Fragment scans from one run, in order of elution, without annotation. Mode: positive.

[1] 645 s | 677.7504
picco 129.979: 2, picco 158.955: 6, picco 200.942: 2, picco 226.938: 7, picco 265.948: 4, picco 270.963: 2, picco 337.085: 23, picco 338.088: 3, picco 365.114: 57, picco 366.116: 13, picco 628.723: 28, picco 629.058: 73, picco 629.325: 2, picco 629.393: 50, picco 629.726: 20, picco 630.060: 7, picco 630.394: 3, picco 630.721: 2, picco 647.388: 2, picco 652.729: 2, picco 653.070: 2, picco 664.407: 2, picco 664.901: 2, picco 674.896: 5, picco 675.152: 9, picco 675.408: 10, picco 675.655: 7, picco 677.753: 100

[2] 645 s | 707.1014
picco 90.972: 4, picco 99.074: 2, picco 158.954: 4, picco 216.909: 3, picco 226.938: 13, picco 227.941: 4, picco 265.943: 3, picco 298.995: 2, picco 365.116: 15, picco 366.119: 2, picco 526.815: 2, picco 621.382: 2, picco 628.724: 8, picco 629.061: 5, picco 629.388: 4, picco 677.422: 3, picco 680.415: 2, picco 689.396: 2, picco 703.421: 2, picco 703.924: 5, picco 704.173: 4, picco 704.423: 6, picco 704.678: 4, picco 704.764: 3, picco 704.932: 2, picco 705.388: 6, picco 705.452: 4, picco 707.104: 100

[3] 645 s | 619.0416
picco 117.084: 44, picco 157.094: 17, picco 175.123: 25, picco 186.113: 29, picco 215.135: 15, picco 233.164: 22, picco 313.180: 31, picco 322.185: 16, picco 331.188: 19, picco 342.200: 17, picco 351.205: 32, picco 351.705: 15, picco 371.217: 24, picco 380.226: 54, picco 380.727: 30, picco 389.228: 56, picco 409.242: 100, picco 409.746: 33, picco 429.259: 25, picco 438.259: 64, picco 438.765: 34, picco 447.267: 73, picco 448.269: 20, picco 467.280: 61, picco 467.784: 25, picco 477.960: 14, picco 496.300: 45, picco 496.801: 20, picco 505.303: 51, picco 525.320: 32, picco 525.821: 16, picco 539.973: 46, picco 557.979: 18, picco 563.341: 22, picco 603.373: 17, picco 619.040: 77

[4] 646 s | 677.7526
picco 90.973: 2, picco 158.955: 3, picco 226.939: 3, picco 265.944: 2, picco 270.961: 2, picco 337.084: 20, picco 338.086: 2, picco 365.113: 42, picco 366.114: 6, picco 447.258: 1, picco 628.630: 2, picco 628.721: 18, picco 628.926: 1, picco 629.058: 42, picco 629.391: 34, picco 629.728: 15, picco 630.061: 5, picco 630.401: 2, picco 648.062: 2, picco 663.897: 2, picco 664.136: 2, picco 674.908: 5, picco 675.151: 7, picco 675.401: 5, picco 675.657: 3, picco 675.915: 2, picco 677.753: 100

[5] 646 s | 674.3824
picco 129.981: 5, picco 158.956: 6, picco 197.962: 4, picco 216.904: 3, picco 226.939: 16, picco 265.947: 12, picco 337.083: 11, picco 365.115: 17, picco 409.235: 3, picco 628.724: 83, picco 628.919: 4, picco 629.058: 100, picco 629.392: 59, picco 629.727: 22, picco 630.064: 8, picco 648.072: 6, picco 648.401: 8, picco 648.734: 7, picco 649.064: 6, picco 649.412: 3, picco 653.650: 3, picco 670.901: 3, picco 671.148: 3, picco 671.404: 9, picco 671.680: 3, picco 671.738: 7, picco 672.077: 82, picco 672.410: 90, picco 672.490: 3, picco 672.643: 4, picco 672.742: 51, picco 672.867: 3

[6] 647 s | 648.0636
picco 226.938: 2, picco 337.085: 21, picco 338.088: 3, picco 628.724: 100, picco 629.058: 91, picco 629.393: 52, picco 629.727: 20, picco 630.062: 4, picco 648.070: 16

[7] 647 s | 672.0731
picco 90.972: 4, picco 129.980: 4, picco 158.956: 9, picco 197.963: 4, picco 226.940: 15, picco 227.946: 3, picco 265.947: 15, picco 352.814: 3, picco 389.227: 3, picco 409.246: 5, picco 424.250: 4, picco 445.250: 3, picco 505.306: 4, picco 554.342: 4, picco 628.724: 100, picco 629.059: 98, picco 629.247: 3, picco 629.395: 56, picco 629.727: 21, picco 630.058: 10, picco 630.404: 4, picco 647.407: 10, picco 647.733: 8, picco 648.073: 17, picco 648.406: 24, picco 648.731: 7, picco 649.072: 5, picco 652.892: 4, picco 653.139: 7, picco 653.401: 8, picco 653.880: 3, picco 668.650: 3, picco 670.411: 5, picco 672.076: 64

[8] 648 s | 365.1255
picco 90.975: 100, picco 158.959: 51, picco 226.945: 28, picco 243.091: 6, picco 365.126: 87

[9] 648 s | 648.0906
picco 226.945: 3, picco 337.096: 24, picco 338.100: 3, picco 628.743: 100, picco 629.077: 89, picco 629.413: 52, picco 629.746: 18, picco 630.078: 5, picco 648.090: 60

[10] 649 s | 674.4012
picco 129.984: 7, picco 158.959: 8, picco 226.944: 19, picco 265.954: 17, picco 337.092: 7, picco 365.125: 19, picco 424.260: 3, picco 628.743: 63, picco 629.077: 50, picco 629.413: 37, picco 629.745: 19, picco 630.082: 7, picco 642.917: 4, picco 648.086: 20, picco 648.424: 40, picco 648.760: 21, picco 649.097: 10, picco 649.419: 6, picco 670.823: 3, picco 670.913: 3, picco 671.007: 3, picco 671.426: 8, picco 671.753: 7, picco 672.096: 89, picco 672.429: 100, picco 672.549: 3, picco 672.612: 3, picco 672.655: 3, picco 672.765: 70

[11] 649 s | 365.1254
picco 90.975: 100, picco 129.983: 4, picco 158.960: 62, picco 161.015: 4, picco 226.944: 24, picco 243.094: 4, picco 365.125: 94

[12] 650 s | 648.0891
picco 226.943: 2, picco 337.095: 22, picco 338.096: 3, picco 447.278: 2, picco 628.744: 69, picco 629.077: 60, picco 629.414: 34, picco 629.747: 14, picco 630.082: 3, picco 631.150: 1, picco 648.091: 100

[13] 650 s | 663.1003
picco 90.974: 3, picco 129.983: 2, picco 158.959: 6, picco 226.943: 10, picco 252.868: 2, picco 371.231: 2, picco 409.247: 2, picco 447.278: 2, picco 491.309: 2, picco 628.732: 4, picco 629.076: 3, picco 629.412: 2, picco 629.749: 2, picco 638.081: 5, picco 638.410: 5, picco 638.745: 2, picco 639.083: 3, picco 661.326: 2, picco 661.380: 6, picco 661.440: 6, picco 663.100: 100

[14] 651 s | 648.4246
picco 226.945: 2, picco 337.095: 11, picco 338.099: 3, picco 380.237: 1, picco 389.240: 1, picco 409.257: 1, picco 438.283: 1, picco 447.279: 1, picco 467.297: 1, picco 496.318: 1, picco 505.327: 1, picco 525.333: 1, picco 563.362: 1, picco 621.397: 1, picco 628.744: 25, picco 629.078: 20, picco 629.414: 13, picco 629.746: 6, picco 630.079: 2, picco 645.394: 1, picco 645.657: 1, picco 646.745: 1, picco 648.425: 100

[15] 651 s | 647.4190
picco 158.959: 2, picco 226.946: 5, picco 243.934: 2, picco 337.096: 39, picco 338.102: 4, picco 389.239: 3, picco 438.278: 3, picco 447.280: 4, picco 467.298: 2, picco 467.797: 3, picco 496.322: 2, picco 505.313: 3, picco 525.343: 2, picco 563.360: 3, picco 619.388: 2, picco 628.743: 79, picco 629.078: 85, picco 629.413: 36, picco 629.746: 13, picco 630.075: 3, picco 630.903: 2, picco 631.146: 3, picco 645.148: 3, picco 645.380: 2, picco 647.418: 100

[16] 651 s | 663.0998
picco 90.976: 4, picco 129.986: 2, picco 158.960: 5, picco 216.914: 1, picco 226.945: 7, picco 265.957: 3, picco 628.743: 2, picco 629.079: 3, picco 629.401: 2, picco 638.077: 2, picco 638.413: 4, picco 638.747: 2, picco 659.913: 1, picco 660.385: 1, picco 660.670: 1, picco 660.906: 1, picco 661.212: 1, picco 661.383: 5, picco 661.429: 3, picco 663.101: 100

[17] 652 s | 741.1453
picco 90.974: 1, picco 129.983: 2, picco 158.959: 2, picco 226.945: 10, picco 265.955: 6, picco 266.961: 1, picco 362.914: 1, picco 420.805: 1, picco 430.903: 1, picco 447.281: 1, picco 628.739: 2, picco 629.417: 1, picco 648.425: 1, picco 648.754: 1, picco 692.782: 1, picco 711.455: 3, picco 711.942: 1, picco 721.806: 1, picco 722.448: 2, picco 722.694: 2, picco 722.953: 3, picco 723.203: 1, picco 726.210: 1, picco 726.459: 1, picco 730.286: 1, picco 737.477: 3, picco 738.119: 1, picco 738.296: 1, picco 738.484: 3, picco 738.679: 3, picco 739.443: 1, picco 741.149: 100

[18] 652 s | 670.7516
picco 158.962: 4, picco 226.946: 14, picco 265.954: 9, picco 628.740: 14, picco 629.080: 10, picco 629.417: 8, picco 629.741: 4, picco 647.421: 18, picco 647.752: 15, picco 648.028: 5, picco 648.091: 95, picco 648.424: 100, picco 648.760: 69, picco 649.094: 34, picco 649.428: 11, picco 649.765: 2, picco 653.416: 2, picco 667.423: 4, picco 667.675: 6, picco 667.922: 4, picco 668.089: 2, picco 668.179: 4, picco 668.417: 3

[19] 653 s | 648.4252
picco 337.096: 4, picco 338.098: 1, picco 389.240: 1, picco 438.278: 1, picco 447.278: 1, picco 621.400: 1, picco 628.745: 5, picco 629.078: 5, picco 629.413: 2, picco 629.746: 1, picco 648.425: 100

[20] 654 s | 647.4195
picco 226.945: 4, picco 331.198: 2, picco 337.095: 23, picco 338.098: 3, picco 380.235: 3, picco 389.239: 6, picco 409.256: 7, picco 438.280: 5, picco 447.280: 6, picco 467.297: 6, picco 496.315: 3, picco 505.319: 4, picco 554.357: 2, picco 563.361: 4, picco 621.402: 5, picco 622.405: 3, picco 628.747: 24, picco 629.079: 25, picco 629.412: 11, picco 629.751: 3, picco 647.419: 100

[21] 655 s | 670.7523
picco 226.945: 4, picco 265.957: 2, picco 647.417: 6, picco 647.754: 6, picco 648.091: 87, picco 648.427: 100, picco 648.760: 68, picco 649.093: 27, picco 649.430: 10, picco 649.767: 2, picco 667.423: 4, picco 667.676: 3, picco 667.926: 4

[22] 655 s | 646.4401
picco 186.119: 23, picco 331.198: 36, picco 337.096: 100, picco 371.232: 26, picco 380.238: 38, picco 380.736: 27, picco 389.239: 56, picco 409.256: 42, picco 409.762: 24, picco 438.280: 38, picco 438.777: 31, picco 447.281: 66, picco 467.295: 60, picco 467.796: 42, picco 496.319: 45, picco 496.819: 27, picco 505.321: 53, picco 525.337: 24, picco 563.365: 51, picco 621.401: 58, picco 628.742: 48, picco 629.078: 54

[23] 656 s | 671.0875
picco 226.944: 3, picco 647.419: 6, picco 647.756: 6, picco 648.091: 93, picco 648.426: 100, picco 648.761: 67, picco 649.096: 35, picco 649.430: 13, picco 649.770: 4, picco 667.675: 3, picco 667.923: 3

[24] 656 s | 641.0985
picco 117.088: 13, picco 157.103: 8, picco 175.128: 6, picco 186.118: 8, picco 233.170: 6, picco 313.190: 10, picco 331.202: 10, picco 351.217: 12, picco 371.231: 8, picco 380.235: 21, picco 380.738: 8, picco 389.240: 26, picco 390.241: 8, picco 400.251: 7, picco 409.257: 31, picco 409.761: 16, picco 437.262: 6, picco 438.277: 29, picco 438.779: 17, picco 445.266: 6, picco 447.281: 26, picco 467.297: 26, picco 467.798: 11, picco 496.316: 19, picco 496.822: 7, picco 505.322: 12, picco 525.339: 13, picco 525.840: 6, picco 554.359: 8, picco 563.361: 9, picco 621.400: 13, picco 638.075: 99, picco 638.411: 100, picco 638.745: 70, picco 639.079: 33, picco 639.413: 11

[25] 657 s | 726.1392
picco 158.961: 1, picco 216.918: 2, picco 226.946: 5, picco 265.946: 1, picco 362.926: 1, picco 381.233: 1, picco 402.258: 1, picco 439.269: 1, picco 447.277: 1, picco 453.254: 2, picco 505.324: 1, picco 589.219: 1, picco 648.093: 7, picco 648.424: 5, picco 648.754: 2, picco 649.094: 2, picco 677.782: 1, picco 689.430: 2, picco 689.679: 1, picco 695.204: 1, picco 722.456: 2, picco 722.706: 3, picco 722.954: 2, picco 723.120: 1, picco 723.210: 2, picco 723.458: 3, picco 723.696: 1, picco 724.464: 2, picco 726.140: 100

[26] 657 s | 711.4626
picco 158.960: 4, picco 226.947: 5, picco 265.952: 2, picco 365.125: 4, picco 366.131: 3, picco 648.094: 5, picco 648.425: 5, picco 648.759: 3, picco 649.084: 2, picco 662.767: 2, picco 663.099: 3, picco 663.430: 4, picco 678.927: 2, picco 679.184: 2, picco 691.440: 3, picco 691.771: 2, picco 692.103: 2, picco 695.222: 2, picco 695.457: 3, picco 695.975: 1, picco 707.475: 1, picco 708.250: 2, picco 708.450: 5, picco 708.638: 2, picco 708.846: 2, picco 709.183: 2, picco 709.266: 3, picco 709.429: 4, picco 709.475: 3, picco 709.681: 2, picco 711.464: 100

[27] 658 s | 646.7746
picco 117.089: 23, picco 313.193: 26, picco 331.203: 23, picco 337.097: 100, picco 351.217: 25, picco 371.231: 23, picco 380.236: 37, picco 389.239: 60, picco 409.257: 38, picco 438.276: 47, picco 447.282: 73, picco 467.298: 35, picco 496.318: 45, picco 505.322: 56, picco 525.340: 24, picco 525.839: 23, picco 563.362: 44, picco 621.403: 62, picco 622.403: 22

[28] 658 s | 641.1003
picco 117.088: 22, picco 157.100: 11, picco 175.129: 13, picco 186.120: 15, picco 313.188: 14, picco 331.202: 10, picco 342.213: 13, picco 351.215: 18, picco 371.230: 19, picco 380.236: 35, picco 380.739: 16, picco 389.241: 33, picco 400.255: 9, picco 409.257: 49, picco 409.760: 24, picco 438.278: 53, picco 438.778: 21, picco 447.282: 53, picco 448.284: 12, picco 467.297: 39, picco 467.799: 20, picco 468.296: 8, picco 496.320: 27, picco 496.818: 15, picco 505.322: 27, picco 525.341: 22, picco 525.838: 13, picco 554.361: 11, picco 563.361: 16, picco 603.392: 11, picco 621.400: 16, picco 638.076: 100, picco 638.412: 87, picco 638.745: 53, picco 639.072: 29, picco 639.409: 10

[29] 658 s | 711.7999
picco 90.978: 1, picco 117.091: 1, picco 216.914: 1, picco 226.945: 4, picco 243.936: 1, picco 265.955: 1, picco 304.964: 1, picco 337.094: 1, picco 446.276: 1, picco 505.234: 1, picco 648.093: 7, picco 648.427: 6, picco 648.767: 3, picco 649.097: 1, picco 663.096: 2, picco 663.439: 2, picco 678.677: 1, picco 679.435: 1, picco 691.445: 1, picco 691.775: 1, picco 692.113: 2, picco 695.210: 3, picco 695.457: 1, picco 708.442: 2, picco 708.646: 1, picco 708.912: 1, picco 709.179: 1, picco 709.453: 3, picco 709.690: 1, picco 709.802: 1, picco 710.133: 1, picco 711.800: 100

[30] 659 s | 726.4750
picco 90.975: 1, picco 216.917: 2, picco 226.948: 5, picco 265.954: 2, picco 451.233: 1, picco 467.808: 1, picco 521.229: 3, picco 589.217: 1, picco 648.098: 4, picco 648.363: 1, picco 648.427: 4, picco 648.761: 4, picco 649.107: 1, picco 649.450: 1, picco 689.691: 1, picco 689.937: 2, picco 706.456: 1, picco 711.951: 1, picco 722.712: 1, picco 723.229: 2, picco 724.189: 1, picco 724.489: 1, picco 726.474: 100

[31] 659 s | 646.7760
picco 117.088: 32, picco 175.129: 30, picco 331.200: 28, picco 337.096: 100, picco 351.219: 29, picco 371.232: 30, picco 380.237: 49, picco 389.242: 79, picco 409.256: 62, picco 438.277: 55, picco 438.780: 39, picco 447.283: 84, picco 448.284: 28, picco 467.296: 58, picco 496.320: 58, picco 496.819: 27, picco 505.321: 64, picco 525.342: 33, picco 563.362: 68, picco 621.403: 96, picco 622.404: 36

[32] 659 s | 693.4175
picco 158.959: 4, picco 216.915: 4, picco 218.915: 5, picco 226.946: 16, picco 265.955: 2, picco 352.888: 2, picco 648.093: 83, picco 648.425: 100, picco 648.763: 68, picco 649.095: 30, picco 649.427: 12, picco 649.766: 3, picco 667.441: 5, picco 667.777: 4, picco 678.426: 3, picco 678.678: 6, picco 678.934: 5, picco 679.439: 4, picco 689.691: 3, picco 689.942: 4, picco 690.184: 4, picco 690.678: 2, picco 690.780: 3, picco 690.842: 3, picco 690.922: 2, picco 691.031: 2, picco 691.108: 5, picco 691.234: 3, picco 691.444: 39, picco 691.623: 2, picco 691.779: 40

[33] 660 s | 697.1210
picco 158.961: 5, picco 218.914: 2, picco 226.946: 20, picco 648.092: 58, picco 648.427: 100, picco 648.761: 73, picco 649.095: 35, picco 649.426: 11, picco 649.758: 3, picco 667.421: 3, picco 678.429: 5, picco 678.683: 7, picco 678.931: 6, picco 679.176: 5, picco 693.445: 3, picco 694.963: 14, picco 695.212: 21, picco 695.459: 22, picco 697.123: 89

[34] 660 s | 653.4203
picco 90.975: 4, picco 107.965: 2, picco 158.960: 10, picco 216.921: 2, picco 226.947: 14, picco 243.935: 4, picco 337.096: 100, picco 338.100: 25, picco 339.102: 3, picco 451.230: 2, picco 453.244: 2, picco 563.359: 2, picco 628.742: 5, picco 629.077: 8, picco 629.415: 8, picco 630.088: 2, picco 648.430: 4, picco 648.759: 9, picco 649.095: 10, picco 649.433: 23, picco 649.763: 51, picco 650.101: 46, picco 650.436: 12, picco 650.763: 5, picco 653.420: 24

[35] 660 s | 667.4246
picco 226.946: 3, picco 647.756: 2, picco 648.092: 100, picco 648.427: 98, picco 648.761: 57, picco 649.096: 23, picco 649.428: 6, picco 663.770: 2, picco 667.434: 4

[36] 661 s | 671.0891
picco 648.093: 91, picco 648.427: 100, picco 648.761: 68, picco 649.095: 31, picco 649.431: 13, picco 649.766: 3, picco 667.433: 4, picco 667.674: 3, picco 667.775: 4, picco 667.932: 2, picco 668.108: 2

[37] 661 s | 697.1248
picco 90.975: 2, picco 158.961: 5, picco 218.912: 2, picco 226.947: 16, picco 362.920: 2, picco 648.092: 49, picco 648.425: 100, picco 648.762: 74, picco 649.095: 33, picco 649.431: 12, picco 649.770: 4, picco 678.426: 3, picco 678.677: 8, picco 678.934: 3, picco 679.182: 2, picco 680.456: 3, picco 694.462: 2, picco 694.953: 12, picco 695.212: 19, picco 695.459: 17, picco 697.126: 96

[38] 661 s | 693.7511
picco 158.961: 8, picco 216.919: 13, picco 218.914: 3, picco 226.946: 20, picco 265.958: 3, picco 352.885: 3, picco 420.877: 3, picco 647.416: 2, picco 648.093: 100, picco 648.351: 3, picco 648.427: 98, picco 648.673: 3, picco 648.762: 60, picco 649.097: 29, picco 649.427: 11, picco 649.765: 3, picco 650.108: 2, picco 667.439: 5, picco 667.781: 5, picco 668.105: 4, picco 678.426: 4, picco 678.676: 3, picco 678.938: 2, picco 689.930: 2, picco 690.199: 3, picco 690.439: 2, picco 690.763: 4, picco 690.843: 5, picco 691.107: 5, picco 691.224: 2, picco 691.446: 55, picco 691.670: 3, picco 691.779: 44, picco 691.872: 3, picco 692.115: 34

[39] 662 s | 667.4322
picco 226.946: 3, picco 648.093: 100, picco 648.427: 99, picco 648.761: 55, picco 649.096: 24, picco 649.427: 6, picco 649.765: 2, picco 667.435: 10

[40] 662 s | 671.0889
picco 648.093: 90, picco 648.427: 100, picco 648.761: 64, picco 649.096: 32, picco 649.429: 11, picco 649.759: 3, picco 667.437: 6, picco 667.675: 2, picco 667.774: 10, picco 667.925: 2, picco 668.106: 6, picco 668.443: 3

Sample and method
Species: Homo sapiens
Acquired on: impact
Material: feces
Method: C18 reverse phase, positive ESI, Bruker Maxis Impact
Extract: methanol-water (1:1)
Clinical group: healthy
Project: SEED Grants - - Fecal
Accession: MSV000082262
